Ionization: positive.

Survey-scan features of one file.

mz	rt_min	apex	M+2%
577.541	15.29	3.4e1	-
649.625	15.29	3.3e1	-
541.541	15.29	3.1e1	-
607.595	15.29	3.0e1	-
647.629	15.29	2.9e1	-
696.636	15.29	1.6e1	-
136.017	15.29	1.6e1	-
471.462	15.29	9.0e0	-
554.559	15.30	6.1e1	-
496.482	15.30	5.8e1	-
650.646	15.30	4.8e1	-
506.461	15.30	4.4e1	-
660.637	15.30	4.1e1	-
605.585	15.30	4.1e1	-
484.475	15.30	3.5e1	-
642.584	15.30	3.5e1	-
146.979	15.30	2.8e1	-
530.468	15.30	2.6e1	-
103.956	15.30	1.8e1	-
705.664	15.30	1.6e1	-
703.681	15.30	1.5e1	-
144.979	15.31	6.3e1	-
572.516	15.31	4.5e1	-
635.618	15.31	2.9e1	-
593.265	15.31	2.2e1	-
529.231	15.31	1.8e1	-
147.951	15.31	1.4e1	-
540.540	15.31	6.2e1	-
508.475	15.31	5.9e1	-
523.500	15.31	3.3e1	-
371.097	15.31	2.3e1	-
513.502	15.31	2.1e1	-
700.653	15.31	2.0e1	-
226.947	15.31	1.8e1	-
620.608	15.32	6.6e1	-
646.617	15.32	5.0e1	-
525.510	15.32	4.1e1	-
492.452	15.32	3.1e1	-
422.354	15.32	1.7e1	-
103.953	15.32	1.5e1	-
443.318	15.32	1.3e1	-
678.689	15.33	2.8e1	-
101.968	15.33	1.7e1	-
102.122	15.33	9.1e0	-
582.587	15.34	5.5e1	-
611.613	15.34	2.4e1	-
702.664	15.34	2.2e1	-
114.014	15.35	3.1e1	-
504.444	15.35	3.1e1	-
478.431	15.35	2.6e1	-
470.461	15.35	2.4e1	-
496.470	15.36	5.7e1	-
664.656	15.36	3.9e1	-
101.505	15.36	3.7e1	-
659.630	15.36	2.6e1	-
544.471	15.36	2.1e1	-
760.753	15.37	1.6e1	-
553.548	15.37	4.4e1	-
676.659	15.37	4.2e1	-
537.520	15.37	4.1e1	-
567.555	15.37	4.1e1	-
466.421	15.37	2.6e1	-
507.470	15.37	2.2e1	-
520.479	15.38	6.4e1	-
632.604	15.38	5.6e1	-
652.642	15.38	4.3e1	-
585.528	15.38	2.1e1	-
450.393	15.38	1.7e1	-
730.724	15.38	1.5e1	-
616.567	15.39	5.7e1	-
630.591	15.39	5.6e1	-
551.534	15.39	4.0e1	-
511.498	15.39	3.0e1	-
468.440	15.39	2.8e1	-
649.640	15.39	2.7e1	-
456.455	15.39	2.0e1	-
117.961	15.39	1.7e1	-
167.980	15.39	1.6e1	-
746.744	15.39	1.2e1	-
610.614	15.40	6.2e1	-
427.294	15.40	5.2e1	-
535.498	15.40	3.1e1	-
728.688	15.40	2.0e1	-
582.585	15.41	5.6e1	-
484.487	15.41	4.6e1	-
145.955	15.41	4.6e1	-
591.556	15.41	4.3e1	-
530.465	15.41	2.6e1	-
490.436	15.41	1.9e1	-
313.900	15.41	1.5e1	-
207.014	15.41	8.1e0	-
186.979	15.42	5.3e1	-
565.540	15.42	4.8e1	-
676.671	15.42	4.3e1	-
146.980	15.42	3.8e1	-
581.569	15.42	3.7e1	-
527.529	15.42	3.4e1	-
657.584	15.42	1.7e1	-
188.976	15.42	9.1e0	-
591.573	15.42	4.5e1	-
